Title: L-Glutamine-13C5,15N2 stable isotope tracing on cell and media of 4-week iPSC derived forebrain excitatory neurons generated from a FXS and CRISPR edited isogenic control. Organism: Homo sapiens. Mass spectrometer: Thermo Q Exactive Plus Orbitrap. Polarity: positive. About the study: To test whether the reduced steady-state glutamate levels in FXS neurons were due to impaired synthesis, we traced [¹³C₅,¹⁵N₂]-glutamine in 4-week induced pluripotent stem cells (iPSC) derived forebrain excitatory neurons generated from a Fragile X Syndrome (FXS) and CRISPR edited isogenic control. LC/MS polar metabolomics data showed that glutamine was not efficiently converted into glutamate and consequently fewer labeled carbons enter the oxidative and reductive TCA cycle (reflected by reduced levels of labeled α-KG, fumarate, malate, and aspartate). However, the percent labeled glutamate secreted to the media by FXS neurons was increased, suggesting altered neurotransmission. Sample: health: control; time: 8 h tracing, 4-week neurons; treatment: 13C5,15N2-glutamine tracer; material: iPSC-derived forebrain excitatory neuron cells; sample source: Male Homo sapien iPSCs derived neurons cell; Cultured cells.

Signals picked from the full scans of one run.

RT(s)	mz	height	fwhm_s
6	74.097	3.9e6	17
10	88.076	4.0e6	28
10	123.056	1.6e6	22
18	114.092	9.4e5	9
25	114.092	9.0e5	12
29	131.162	1.8e6	23
38	171.113	2.2e6	38
39	74.097	4.0e6	32
39	114.092	1.0e6	23
48	114.067	1.1e6	50
51	74.097	3.6e6	13
54	88.076	4.2e6	41
54	123.056	1.6e6	38
55	237.196	9.5e5	76
70	74.097	3.9e6	18
72	171.113	1.8e6	10
77	171.113	2.0e6	6
77	123.056	1.5e6	16
77	114.092	9.2e5	22
79	136.062	1.0e6	18
88	74.097	4.1e6	22
89	171.113	2.1e6	18
90	88.076	3.7e6	6
109	116.144	1.9e6	29
111	88.076	3.9e6	26
115	850.251	2.1e6	12
115	851.252	1.9e6	12
115	116.144	1.8e6	12
117	628.195	3.4e6	10
117	702.213	3.4e6	10
117	776.232	3.1e6	10
117	371.101	2.4e6	12
117	554.176	2.2e6	12
117	924.270	1.5e6	13
117	925.270	1.5e6	12
117	223.064	1.3e6	12
117	445.120	1.2e6	12
118	74.097	3.8e6	28
121	536.166	7.8e6	22
121	610.184	6.1e6	25
121	393.286	3.2e6	10
121	376.259	1.8e6	9
124	387.180	4.0e7	10
124	404.207	1.9e7	10
124	432.238	9.9e6	10
124	105.070	4.7e6	10
124	267.123	2.7e6	10
124	413.176	9.0e5	10
124	430.203	8.7e5	10
125	684.203	3.1e6	30
125	121.065	1.9e6	10
127	367.132	5.1e7	9
127	389.114	1.1e6	10
128	470.144	5.4e6	10
128	758.222	1.4e6	55
133	160.043	6.6e7	9
133	335.106	6.0e7	9
133	176.071	3.7e7	9
133	357.088	2.0e7	9
133	114.038	5.7e6	9
133	373.062	3.0e6	10
133	352.132	2.0e6	7
133	691.187	1.8e6	7
133	398.114	1.1e6	10
133	307.111	1.0e6	10
134	380.164	2.2e7	11
138	309.127	2.4e6	10
140	226.180	2.8e6	9
140	244.191	1.6e6	9
143	156.138	1.8e6	10
147	465.217	2.5e6	7
147	456.180	1.1e6	7
148	302.196	6.9e6	6
148	192.160	3.0e6	9
148	239.149	1.5e6	7
148	353.116	1.3e6	7
148	466.201	1.1e6	6
150	573.205	1.3e7	7
150	595.187	2.0e6	7
151	515.169	2.0e7	16
151	537.151	5.5e6	14
151	88.076	4.8e6	58
151	171.113	3.7e6	91
151	171.149	3.4e6	33
151	354.145	3.0e6	12
151	116.071	2.2e6	62
151	195.123	1.4e6	16
151	553.125	1.2e6	14
156	114.092	3.4e6	17
157	267.145	2.4e6	22
159	83.061	9.2e5	58
162	160.076	2.5e7	16
163	100.113	9.7e5	161
164	72.081	1.5e6	43
166	97.076	1.1e6	61
167	178.123	3.1e6	35
167	111.092	2.0e6	39
167	206.104	2.0e6	35
167	98.072	1.2e6	45
167	338.146	1.2e6	26
167	73.077	9.8e5	58
167	112.087	8.6e5	62
169	104.107	1.6e6	54
172	174.055	1.9e6	6
183	174.055	3.6e6	22
185	178.123	2.5e6	6
185	208.154	1.1e6	20
189	79.022	4.4e6	14
189	355.063	2.3e6	14
189	146.060	1.0e6	14
190	202.180	5.1e6	20
190	116.071	2.0e6	41
192	104.107	1.3e6	7
192	124.053	1.0e6	12
192	123.050	8.8e5	7
192	164.082	8.5e5	14
195	123.056	1.2e8	14
198	167.093	2.2e7	10
198	171.149	3.1e6	25
198	130.159	2.5e6	35
199	111.092	1.8e6	14
201	88.076	5.0e6	12
201	131.118	1.9e6	123
201	104.107	1.4e6	14
201	98.072	9.8e5	17
201	139.123	8.6e5	88
202	74.097	5.8e6	85
202	113.108	2.9e6	83
202	72.081	1.5e6	62
202	100.113	1.0e6	28
203	263.096	4.4e6	17
221	146.027	3.8e6	19
222	171.149	3.2e6	46
227	168.066	4.4e7	7
230	150.055	4.1e7	14
230	74.097	4.6e6	14
230	111.092	1.3e6	16
231	88.076	4.2e6	42
231	123.056	1.8e6	75
233	130.159	1.8e6	17
233	234.134	8.8e5	28
240	116.071	1.8e6	36
240	130.159	1.6e6	23
246	335.106	2.7e6	30
250	268.104	2.6e6	19
256	88.076	3.9e6	26
256	111.092	1.3e6	7
256	100.113	8.9e5	36
260	251.070	6.1e6	20
261	305.124	2.5e7	23
261	171.149	3.0e6	62
263	83.061	8.5e5	74
266	220.118	3.8e7	19
266	242.100	1.9e6	19
266	72.081	1.3e6	10
266	202.107	1.3e6	20
267	130.159	1.9e6	9
269	310.128	1.1e7	20
269	290.123	2.6e6	17
269	245.095	1.1e6	20
270	100.113	1.0e6	14
272	328.139	3.1e7	32
272	423.206	1.7e6	22
272	114.067	1.4e6	23
277	114.067	1.7e6	14
277	72.081	1.5e6	10
279	113.108	2.5e6	44
279	375.098	1.6e6	22
279	121.084	1.2e6	4
279	100.113	1.0e6	50
279	160.043	9.4e5	26
280	353.116	2.7e7	26
280	74.097	5.9e6	40
280	88.076	4.1e6	30
280	309.127	2.2e6	24
280	130.159	1.8e6	40
280	131.118	1.5e6	49
280	111.092	1.4e6	17
282	350.121	4.9e6	22
282	237.087	1.0e6	14
282	114.092	9.0e5	30
283	316.137	2.5e6	11
284	166.086	2.0e8	6
284	126.101	1.9e6	6
287	144.081	6.4e6	11
287	207.113	2.1e6	14
289	166.086	2.6e8	6
289	120.081	1.8e8	13
289	103.055	1.1e7	7
289	118.065	5.4e6	13
289	172.106	3.3e6	11
289	190.086	2.5e6	11
289	126.101	2.4e6	7
289	149.060	2.1e6	11
289	131.049	1.8e6	13
289	107.050	1.7e6	13
289	167.084	1.2e6	13
290	91.055	1.2e6	14
294	277.141	1.3e6	18
294	72.081	1.1e6	6
296	294.155	2.1e8	20
296	276.144	8.6e7	20
296	371.086	3.5e6	18
296	258.134	3.0e6	21
296	230.139	2.9e6	20
296	248.149	2.0e6	18
297	330.060	2.6e8	18
297	137.046	7.7e6	7
297	659.113	6.8e6	17
297	295.152	2.2e6	21
301	137.046	1.0e7	9
301	132.102	2.6e6	16
304	541.148	1.2e6	18
306	86.097	5.3e6	4
306	116.071	2.2e6	85
306	551.169	1.7e6	20
307	169.097	1.5e6	17
307	213.099	1.2e6	47
307	152.071	1.1e6	17
309	74.097	6.3e6	21
310	113.108	2.5e6	34
310	253.085	1.4e6	17
311	86.097	5.9e7	6
311	212.095	1.6e7	47
311	171.149	2.9e6	10
311	130.159	1.6e6	9
311	104.071	1.1e6	80
313	222.116	6.7e6	21
313	136.062	4.9e6	38
313	131.118	1.8e6	9
313	139.119	1.5e6	6
313	132.096	1.1e6	10
314	171.113	3.1e6	93
314	316.137	1.5e6	9
314	97.077	1.3e6	23
314	98.072	1.2e6	23
316	132.102	2.3e8	13
316	86.097	7.7e7	10
316	312.111	7.2e6	14
316	87.100	4.3e6	11
316	133.099	3.9e6	10
316	173.129	3.6e6	13
316	221.092	2.6e6	11
316	72.081	1.7e6	30
316	87.094	1.4e6	13
316	203.082	1.4e6	11
316	209.092	1.3e6	10
317	294.101	2.4e6	13
317	568.159	1.6e6	10
318	277.062	2.8e6	8
318	532.254	1.1e6	8
318	297.159	1.1e6	7
321	83.061	1.2e6	84
321	73.077	1.1e6	21
321	975.384	9.0e5	10
324	198.087	5.1e6	13
326	204.123	9.7e5	23
330	239.090	7.1e6	18
330	239.083	6.1e6	7
330	239.126	4.2e6	15
330	239.143	2.3e6	20
330	285.167	1.3e6	15
331	239.068	2.2e6	23
331	239.140	2.1e6	17
331	79.478	1.6e6	8
331	242.113	1.5e6	18
331	242.098	1.1e6	21
333	240.104	1.5e7	18
333	953.902	1.5e6	14
333	119.300	1.3e6	15
334	239.106	2.6e9	20
334	477.205	5.9e8	15
334	715.303	3.7e7	15
334	953.402	8.2e6	14
334	99.091	2.2e6	11
334	152.037	2.2e6	15
335	86.097	4.9e7	18
335	370.201	2.4e7	14
335	133.105	6.9e6	15
335	150.058	2.4e6	4
335	221.095	1.4e6	15
335	87.094	1.2e6	11
335	460.215	1.0e6	31
337	239.101	3.1e7	8
340	133.032	5.1e6	6
341	118.087	2.5e6	17
341	450.194	1.2e6	35
342	74.097	5.0e6	24
342	367.150	2.5e6	18
344	518.238	1.3e7	13
344	284.164	1.0e7	31
344	388.157	5.4e6	11
344	104.053	4.3e6	7
344	216.123	1.3e6	13
345	280.139	5.9e7	14
345	150.058	4.3e7	11
345	262.128	3.0e7	16
345	133.032	1.5e7	11
345	267.064	1.6e6	13
345	156.072	1.5e6	13
345	102.055	9.1e5	13
347	188.071	1.5e7	14
347	205.097	1.3e7	14
347	443.196	3.5e6	14
347	244.118	1.1e6	16
347	975.384	9.7e5	17
348	131.118	7.1e6	58
348	737.286	3.6e6	18
349	138.055	1.2e6	4
351	499.187	5.4e6	14
351	147.113	3.9e6	37
352	130.159	3.3e6	17
352	354.079	1.3e6	16
352	100.113	1.1e6	16
352	104.071	9.1e5	16
354	139.050	5.1e6	11
355	261.088	1.0e7	20
355	277.062	3.7e6	20
357	138.055	3.7e6	11
358	302.121	1.6e6	13
359	251.070	1.2e6	13
361	74.097	6.0e6	19
361	127.087	2.0e6	10
367	88.076	4.7e6	33
367	113.108	3.3e6	26
367	125.071	9.4e5	94
371	132.102	3.8e6	13
371	127.087	1.8e6	9
371	100.113	1.1e6	20
372	111.092	1.8e6	46
374	72.081	5.6e6	17
374	127.050	1.2e6	6
377	88.076	4.0e6	6
378	130.159	1.7e6	9
380	113.108	3.1e6	6
380	86.097	1.8e6	6
380	127.050	1.7e6	7
380	129.102	1.5e6	57
381	72.081	7.0e7	13
381	115.087	1.2e6	67
381	162.050	1.1e6	16
381	354.079	9.9e5	14
384	118.087	1.7e8	11
384	72.081	7.2e7	4
384	222.116	7.0e6	20
384	132.102	3.6e6	37
384	159.113	3.0e6	14
384	278.123	2.1e6	14
384	86.097	1.7e6	7
384	123.103	1.2e6	13
384	119.084	1.1e6	11
385	72.081	7.1e7	6
385	100.112	1.2e6	13
385	96.081	9.3e5	66
385	223.075	8.6e5	11
387	88.076	4.4e6	13
388	86.097	1.7e6	23
391	116.071	7.5e7	6
392	113.108	3.9e6	13
392	98.072	9.8e5	40
394	293.171	3.0e7	14
394	131.118	4.7e6	36
394	111.092	2.0e6	17
394	127.087	1.8e6	16
394	136.076	1.8e6	4
394	173.129	1.1e6	14
394	504.258	9.2e5	14
394	113.071	8.7e5	73
395	116.076	1.4e6	7
397	157.097	1.6e6	14
397	122.085	9.5e5	11
398	116.071	2.3e8	11
398	344.134	1.5e7	14
398	117.074	1.3e7	13
398	121.088	1.2e7	13
398	70.066	1.1e7	13
398	74.097	7.9e6	46
398	326.123	3.6e6	14
398	382.090	1.4e6	13
398	246.095	1.1e6	14
400	366.116	7.8e6	13
400	147.044	3.1e6	6
400	224.113	1.3e6	16
401	116.067	1.3e6	6
402	130.159	1.9e6	27
404	182.081	6.9e7	13
404	136.076	1.8e7	13
404	165.055	1.6e7	13
404	123.044	7.0e6	13
404	234.077	6.7e6	17
404	119.049	3.6e6	11
404	147.044	3.5e6	9
404	250.051	2.7e6	20
404	91.055	2.1e6	14
404	90.092	1.4e6	107
404	100.112	1.1e6	36
404	244.098	1.1e6	19
404	118.065	1.1e6	10
404	188.101	1.0e6	14
405	95.050	1.3e6	13
